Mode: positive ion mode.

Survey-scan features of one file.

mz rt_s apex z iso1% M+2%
101.511 764 1.1e1 - - -
338.279 764 3.5e1 - - -
113.016 764 3.0e1 - - -
125.963 764 1.3e1 - - -
509.286 765 3.3e1 - - -
451.365 765 1.8e1 - - -
117.960 765 1.5e1 - - -
115.967 765 2.8e1 - - -
142.989 765 1.7e1 - - -
473.158 765 8.1e0 - - -
114.018 765 6.2e0 - - -
114.971 765 6.1e0 - - -
182.973 766 4.6e1 - - -
526.423 766 8.1e0 - - -
128.953 766 2.0e1 - - -
340.363 767 3.1e1 - - -
100.014 767 1.8e1 - - -
473.344 768 4.2e1 - - -
363.312 768 3.1e1 - - -
143.965 768 3.7e1 - - -
165.988 769 2.7e1 - - -
130.970 769 1.6e1 - - -
341.352 769 1.1e1 - - -
110.523 769 9.1e0 - - -
364.308 769 8.3e0 - - -
117.963 769 1.8e1 - - -
517.382 769 1.2e1 - - -
101.014 769 6.3e0 - - -
394.359 770 2.0e1 - - -
101.504 770 9.0e0 - - -
241.888 770 3.7e1 - - -
407.338 770 2.9e1 - - -
115.965 771 3.3e1 - - -
243.889 771 2.3e1 - - -
138.975 771 9.1e0 - - -
223.989 772 2.5e1 - - -
145.953 772 2.2e1 - - -
182.970 772 5.0e1 - - -
340.369 772 3.0e1 - - -
471.271 773 8.1e0 - - -
563.213 774 1.0e1 - - -
100.961 774 6.1e0 - - -
363.309 774 3.4e1 - - -
430.320 774 1.2e1 - - -
140.998 775 2.9e1 - - -
338.285 775 2.6e1 - - -
531.409 775 7.1e0 - - -
113.966 775 3.5e1 - - -
100.008 775 1.1e1 - - -
112.966 775 1.0e1 - - -
155.975 775 6.1e0 - - -
149.020 776 6.1e0 - - -
125.967 776 1.3e1 - - -
213.896 776 8.1e0 - - -
159.973 776 7.5e0 - - -
509.289 778 2.6e1 - - -
108.963 778 8.1e0 - - -
408.366 779 1.9e1 - - -
274.863 780 1.3e1 - - -
711.476 780 5.1e0 - - -
141.959 780 4.1e1 - - -
223.991 780 2.6e1 - - -
124.961 780 8.1e0 - - -
338.281 781 3.7e1 - - -
141.988 781 3.2e1 - - -
570.463 781 1.7e1 - - -
473.263 781 1.5e1 - - -
526.439 781 1.0e1 - - -
563.208 781 8.5e0 - - -
614.483 782 1.5e1 - - -
489.271 782 7.1e0 - - -
182.969 782 4.5e1 - - -
110.017 782 3.8e1 - - -
158.961 782 3.7e1 - - -
243.886 782 3.2e1 - - -
113.015 782 3.0e1 - - -
363.314 782 1.8e1 - - -
766.538 782 6.1e0 - - -
313.912 783 1.3e1 - - -
510.382 783 1.1e1 - - -
489.177 783 6.1e0 - - -
154.968 783 2.5e1 - - -
114.016 783 1.1e1 - - -
619.454 783 1.0e1 - - -
241.888 784 3.4e1 - - -
178.996 784 9.1e0 - - -
418.240 784 9.1e0 - - -
117.961 784 1.3e1 - - -
473.338 784 1.2e1 - - -
125.969 785 1.6e1 - - -
156.992 785 1.3e1 - - -
101.509 785 1.0e1 - - -
417.243 785 4.1e1 - - -
186.978 785 3.0e1 - - -
526.426 785 2.1e1 - - -
128.954 785 1.8e1 - - -
142.993 785 1.7e1 - - -
100.014 786 2.1e1 - - -
117.966 786 1.4e1 - - -
531.390 786 3.2e1 - - -
101.073 786 1.5e1 - - -
341.265 787 1.8e1 - - -
137.965 787 1.3e1 - - -
570.465 787 1.8e1 - - -
286.899 787 1.0e1 - - -
143.959 788 4.5e1 - - -
531.404 788 2.3e1 - - -
546.404 788 1.0e1 - - -
112.969 788 1.3e1 - - -
145.963 789 1.7e1 - - -
158.961 789 3.8e1 - - -
141.954 789 3.4e1 - - -
130.968 789 1.4e1 - - -
125.973 789 1.2e1 - - -
165.989 790 2.5e1 - - -
128.955 790 1.6e1 - - -
487.356 790 1.3e1 - - -
151.978 790 5.1e0 - - -
140.997 791 3.5e1 - - -
435.257 791 2.5e1 - - -
575.431 791 1.5e1 - - -
101.008 791 9.8e0 - - -
142.992 791 1.4e1 - - -
918.495 791 7.1e0 - - -
341.272 792 1.2e1 - - -
186.975 793 3.7e1 - - -
223.990 793 2.5e1 - - -
243.887 793 2.5e1 - - -
165.985 793 1.9e1 - - -
1023.482 793 7.1e0 - - -
108.965 793 6.1e0 - - -
110.019 793 3.2e1 - - -
526.434 793 3.1e1 - - -
491.167 793 1.9e1 - - -
680.103 793 5.1e0 - - -
182.970 794 4.6e1 - - -
532.392 794 1.1e1 - - -
108.960 794 7.1e0 - - -
417.239 794 3.8e1 - - -
113.967 794 3.3e1 - - -
540.190 794 2.4e1 - - -
487.347 794 2.3e1 - - -
484.284 794 1.9e1 - - -
270.598 794 1.3e1 - - -
527.414 794 8.1e0 - - -
448.262 795 3.2e1 - - -
338.285 795 2.7e1 - - -
313.905 795 1.2e1 - - -
965.538 796 4.5e1 - - -
467.277 796 1.5e1 - - -
144.980 796 1.4e1 - - -
101.512 796 1.2e1 - - -
541.193 796 3.6e1 - - -
154.968 796 2.9e1 - - -
270.100 797 5.0e1 - - -
290.610 797 4.9e1 - - -
115.967 797 2.7e1 - - -
313.270 797 1.9e1 - - -
639.116 797 1.6e1 - - -
101.068 797 1.4e1 - - -
137.966 797 1.1e1 - - -
151.984 797 7.1e0 - - -
571.456 797 6.1e0 - - -
536.191 797 3.8e1 - - -
304.984 797 2.4e1 - - -
511.727 797 1.5e1 - - -
102.126 797 8.6e0 - - -
109.969 797 6.1e0 - - -
636.109 797 6.1e0 - - -
948.517 797 6.1e0 - - -
511.235 798 2.1e1 - - -
271.099 798 2.4e1 - - -
291.114 798 1.4e1 - - -
492.170 798 7.1e0 - - -
182.967 799 4.6e1 - - -
141.960 799 4.5e1 - - -
966.540 799 2.1e1 - - -
270.599 799 1.5e1 - - -
353.276 799 9.1e0 - - -
113.016 799 4.0e1 - - -
491.178 799 1.7e1 - - -
282.913 799 1.1e1 - - -
185.989 799 6.1e0 - - -
491.283 800 2.5e1 - - -
336.330 800 1.9e1 - - -
300.984 800 3.1e1 - - -
575.418 800 1.2e1 - - -
527.446 801 8.1e0 - - -
542.197 802 1.8e1 - - -
711.214 802 1.6e1 - - -
256.929 802 1.4e1 - - -
484.273 802 2.2e1 - - -
512.218 802 1.0e1 - - -
100.960 802 6.3e0 - - -
169.984 802 6.1e0 - - -
537.193 803 5.1e1 - - -
578.201 803 2.7e1 - - -
338.283 803 2.0e1 - - -
128.952 803 1.4e1 - - -
269.963 803 9.1e0 - - -
545.171 803 5.1e0 - - -
223.987 804 3.3e1 - - -
110.017 804 2.8e1 - - -
536.196 804 2.8e1 - - -
284.917 804 1.7e1 - - -
111.116 804 1.6e1 - - -
639.125 804 1.4e1 - - -
109.521 804 5.3e0 - - -
158.967 804 3.2e1 - - -
313.893 804 1.1e1 - - -
178.988 804 1.1e1 - - -
195.996 805 8.1e0 - - -
270.605 805 2.0e1 - - -
140.956 805 1.4e1 - - -
178.988 805 1.1e1 - - -
274.873 805 8.9e0 - - -
245.236 805 5.1e0 - - -
143.961 806 3.7e1 - - -
506.254 806 1.4e1 - - -
711.207 806 1.1e1 - - -
186.980 806 3.5e1 - - -
580.222 807 1.7e1 - - -
243.891 807 3.6e1 - - -
141.985 807 3.6e1 - - -
241.891 807 3.2e1 - - -
578.190 807 2.9e1 - - -
282.908 807 9.0e0 - - -
140.997 808 3.2e1 - - -
142.992 808 1.5e1 - - -
713.186 808 8.1e0 - - -
114.017 808 7.1e0 - - -
270.101 809 4.8e1 - - -
304.974 809 1.9e1 - - -
966.559 809 1.7e1 - - -
111.114 809 7.1e0 - - -
149.031 809 6.1e0 - - -
417.245 809 3.5e1 - - -
113.964 809 2.4e1 - - -
291.614 809 2.1e1 2 52 -
538.193 809 1.4e1 - - -
101.508 809 1.4e1 - - -
101.012 809 1.3e1 - - -
101.071 809 1.3e1 - - -
100.954 809 6.1e0 - - -
639.127 810 1.4e1 - - -
313.907 810 1.2e1 - - -
466.267 811 4.2e1 - - -
115.967 811 2.6e1 - - -
243.886 811 3.3e1 1 21 -
578.196 811 2.9e1 - - -
117.960 811 1.5e1 - - -
101.068 811 1.2e1 - - -
156.990 811 8.9e0 - - -
302.979 812 4.4e1 - - -
536.186 812 2.5e1 - - -
165.990 812 2.3e1 - - -
1018.436 812 6.1e0 - - -
130.969 813 9.1e0 - - -
110.019 813 3.4e1 - - -
113.969 813 2.7e1 - - -
154.967 813 2.0e1 - - -
484.267 814 1.8e1 - - -
263.234 814 1.2e1 - - -
473.266 814 1.2e1 - - -
509.304 814 1.1e1 - - -
269.096 814 8.1e0 - - -
541.193 815 3.5e1 - - -
300.984 815 1.8e1 - - -
128.952 815 1.2e1 - - -
138.979 815 9.1e0 - - -
223.996 815 3.7e1 - - -
186.979 815 3.5e1 - - -
117.959 815 1.5e1 - - -
113.965 816 3.2e1 - - -
537.200 816 3.1e1 - - -
965.559 816 3.0e1 - - -
474.278 816 5.3e0 - - -
290.616 816 3.8e1 2 37 -
140.995 816 3.5e1 - - -
145.954 816 2.0e1 - - -
790.557 816 9.7e0 - - -
466.264 817 3.7e1 - - -
183.961 817 7.1e0 - - -
111.114 817 6.7e0 - - -
443.345 817 1.8e1 - - -
582.204 817 9.2e0 - - -
304.979 818 2.4e1 - - -
484.274 818 1.5e1 - - -
178.995 818 1.1e1 - - -
313.919 818 1.0e1 - - -
641.113 818 1.0e1 - - -
270.098 818 4.1e1 - - -
114.015 818 9.1e0 - - -
223.993 819 3.1e1 - - -
536.193 819 2.2e1 - - -
473.275 819 1.7e1 - - -
137.966 819 1.4e1 - - -
579.194 819 1.1e1 - - -
112.965 819 1.0e1 - - -
377.321 819 7.1e0 - - -
277.214 819 3.1e1 - - -
540.193 819 2.6e1 - - -
506.263 819 2.0e1 - - -
243.890 820 3.1e1 - - -
291.610 820 2.2e1 - - -
156.986 820 1.3e1 - - -
746.551 820 9.1e0 - - -
417.240 820 3.4e1 - - -
138.981 820 1.7e1 - - -
584.477 821 1.0e1 - - -
102.129 821 6.1e0 - - -
537.191 821 2.8e1 - - -
284.915 821 2.1e1 - - -
300.975 822 1.7e1 - - -
377.342 822 9.1e0 - - -
141.959 822 3.4e1 - - -
241.887 822 2.9e1 - - -
291.113 822 1.3e1 - - -
751.524 822 5.1e0 - - -
142.991 823 2.1e1 - - -
538.207 823 7.1e0 - - -
443.330 823 2.0e1 - - -
109.523 823 6.1e0 - - -
834.611 823 6.1e0 - - -
110.021 824 2.3e1 - - -
101.072 824 1.9e1 - - -
795.554 824 1.1e1 - - -
178.997 825 1.3e1 - - -
526.432 825 8.1e0 - - -
531.386 825 5.2e0 - - -
417.245 825 3.6e1 - - -
158.969 825 2.5e1 1 12 -
183.960 825 7.1e0 - - -
277.220 826 1.5e1 - - -
438.397 826 1.2e1 - - -
589.424 826 6.1e0 - - -
244.885 826 9.1e0 - - -
333.147 827 1.1e1 - - -
570.462 827 1.0e1 - - -
195.987 827 1.0e1 - - -
746.555 828 9.1e0 - - -
418.241 828 8.1e0 - - -
102.134 829 1.1e1 - - -
407.338 829 1.1e1 - - -
110.974 829 7.1e0 - - -
140.994 829 4.5e1 - - -
243.889 829 4.4e1 - - -
408.365 829 1.6e1 - - -
137.967 829 1.5e1 - - -
491.168 829 1.1e1 - - -
140.956 829 1.0e1 - - -
125.967 830 9.1e0 - - -
110.517 830 6.1e0 - - -
158.964 830 3.2e1 - - -
377.329 830 1.1e1 - - -
102.131 830 9.1e0 - - -
417.240 831 2.3e1 - - -
452.404 831 1.3e1 - - -
125.972 831 9.1e0 - - -
703.533 831 7.1e0 - - -
245.884 831 2.0e1 - - -
101.012 831 1.0e1 - - -
186.981 832 4.4e1 - - -
399.311 832 1.2e1 - - -
128.955 832 1.1e1 - - -
751.519 833 9.5e0 - - -
100.961 834 1.0e1 - - -
141.963 834 4.2e1 - - -
284.916 834 2.2e1 - - -
101.510 834 1.2e1 - - -
313.911 834 1.2e1 - - -
658.522 834 9.1e0 - - -
108.020 834 6.1e0 - - -
110.019 835 3.0e1 - - -
141.985 835 4.3e1 - - -
483.259 836 7.9e0 - - -
195.992 836 6.1e0 - - -
182.969 836 4.6e1 - - -
117.964 836 1.2e1 - - -
153.955 836 7.6e0 - - -
243.890 837 4.7e1 - - -
115.967 837 2.7e1 - - -
145.958 837 2.6e1 - - -
158.967 837 2.4e1 - - -
140.998 837 3.8e1 - - -
110.021 837 2.3e1 - - -
126.963 837 6.1e0 - - -
615.209 837 6.1e0 - - -
245.883 838 2.0e1 - - -
751.492 838 7.1e0 - - -
270.608 838 6.1e0 - - -
130.968 839 7.1e0 - - -
101.009 840 1.2e1 - - -
659.498 840 5.1e0 - - -
485.120 840 1.5e1 - - -
146.981 841 1.1e1 - - -
685.116 841 1.3e1 - - -
145.951 842 2.7e1 - - -
138.973 842 1.3e1 - - -
112.978 842 7.1e0 - - -
